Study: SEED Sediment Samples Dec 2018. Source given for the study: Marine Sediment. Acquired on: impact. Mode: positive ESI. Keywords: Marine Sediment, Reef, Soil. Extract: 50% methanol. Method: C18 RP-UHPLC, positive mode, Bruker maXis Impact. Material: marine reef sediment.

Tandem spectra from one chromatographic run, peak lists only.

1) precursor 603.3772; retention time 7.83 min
minor, <10%: 307.270
major, >40%: 603.378

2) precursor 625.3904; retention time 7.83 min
minor, <10%: 331.959,351.961,373.970,393.973,413.980,415.974,455.990,475.999,477.994,541.015,558.020,559.351,559.853,625.393
moderate, 10-40%: 540.012,623.040
major, >40%: 622.036

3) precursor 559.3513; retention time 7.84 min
minor, <10%: 307.266
major, >40%: 559.350

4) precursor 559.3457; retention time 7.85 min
minor, <10%: 307.265
major, >40%: 559.345

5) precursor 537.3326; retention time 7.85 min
minor, <10%: 307.263
major, >40%: 537.332

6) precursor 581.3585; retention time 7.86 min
minor, <10%: 95.087,200.949,515.322,515.825,516.317,537.331,537.831
major, >40%: 581.357

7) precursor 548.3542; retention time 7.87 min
minor, <10%: 80.947,93.069,95.086,109.100,133.086,200.951,216.920,307.263,308.264,437.236,516.829,523.305,526.302,545.402,546.402
moderate, 10-40%: 516.322
major, >40%: 515.318,515.819

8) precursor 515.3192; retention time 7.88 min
minor, <10%: 95.086,307.263
major, >40%: 515.319

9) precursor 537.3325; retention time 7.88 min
minor, <10%: 200.951,307.261
major, >40%: 537.332

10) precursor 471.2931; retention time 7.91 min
minor, <10%: 89.060,90.977,95.083,128.954,133.088,200.956,263.236,287.148,307.263,309.278,375.198,468.286
major, >40%: 471.294

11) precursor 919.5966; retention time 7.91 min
major, >40%: 919.596

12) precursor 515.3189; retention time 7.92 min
minor, <10%: 256.261,449.275,449.786
major, >40%: 515.320

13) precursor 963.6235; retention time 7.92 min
minor, <10%: 90.976,226.951,304.264,307.265,308.262,420.909,488.883,831.537,832.543,875.577,876.576,961.607
major, >40%: 963.622

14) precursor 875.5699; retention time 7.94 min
major, >40%: 875.570

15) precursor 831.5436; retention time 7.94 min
major, >40%: 831.543

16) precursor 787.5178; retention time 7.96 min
major, >40%: 787.517

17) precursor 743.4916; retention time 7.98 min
major, >40%: 743.492

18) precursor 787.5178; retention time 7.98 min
major, >40%: 787.518

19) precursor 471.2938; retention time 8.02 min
moderate, 10-40%: 200.952
major, >40%: 471.294

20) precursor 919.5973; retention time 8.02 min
minor, <10%: 158.965,200.952,216.923,226.953,304.262,310.930,644.017,787.515,788.511,917.568
major, >40%: 919.597

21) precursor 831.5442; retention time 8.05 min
minor, <10%: 226.953
major, >40%: 831.545

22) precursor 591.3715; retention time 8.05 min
minor, <10%: 83.048,95.085,128.957,133.084,200.951,283.267,308.268,589.419
moderate, 10-40%: 307.264
major, >40%: 591.372

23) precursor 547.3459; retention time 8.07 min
minor, <10%: 158.961,216.922,283.264,284.267,307.264,545.405
major, >40%: 547.346

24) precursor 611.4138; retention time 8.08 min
minor, <10%: 158.963,216.922,336.925,547.350,547.844,577.370,577.873
moderate, 10-40%: 200.951
major, >40%: 611.413

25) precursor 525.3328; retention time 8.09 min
minor, <10%: 283.263,284.265
major, >40%: 523.361,525.333

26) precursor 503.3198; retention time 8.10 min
minor, <10%: 128.954,283.264,284.268
major, >40%: 503.319

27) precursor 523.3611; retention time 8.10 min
minor, <10%: 283.264,284.269
major, >40%: 523.361

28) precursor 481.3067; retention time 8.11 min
minor, <10%: 89.060,90.976,158.965,216.918,283.264,284.265
moderate, 10-40%: 479.334
major, >40%: 481.307

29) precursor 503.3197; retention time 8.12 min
minor, <10%: 128.951,283.264,284.266,501.373
major, >40%: 503.319

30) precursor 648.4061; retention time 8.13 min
minor, <10%: 200.950,226.948,307.262,309.280
major, >40%: 648.406

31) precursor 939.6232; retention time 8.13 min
minor, <10%: 226.951,283.272,284.268
major, >40%: 939.624

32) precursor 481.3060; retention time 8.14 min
minor, <10%: 80.947,216.922,283.259,479.337
major, >40%: 481.306

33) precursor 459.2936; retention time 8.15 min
minor, <10%: 283.263,457.349
major, >40%: 459.292

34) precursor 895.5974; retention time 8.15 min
major, >40%: 895.597

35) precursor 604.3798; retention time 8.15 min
minor, <10%: 133.084,200.954,307.260,309.277,310.275,601.385
major, >40%: 604.379

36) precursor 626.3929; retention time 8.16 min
minor, <10%: 158.962,204.974,216.920,226.952,248.919,351.963,393.966,394.975,415.976,455.988,457.001,475.994,476.992,478.992,540.002,542.010,559.017,560.350,560.857,622.037
moderate, 10-40%: 541.015,624.034,626.393
major, >40%: 623.032

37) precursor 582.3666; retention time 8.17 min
minor, <10%: 309.280,310.281,441.237
major, >40%: 582.366

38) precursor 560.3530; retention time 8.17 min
minor, <10%: 309.279
major, >40%: 560.353

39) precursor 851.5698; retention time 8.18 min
major, >40%: 851.570

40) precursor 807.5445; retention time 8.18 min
major, >40%: 807.545
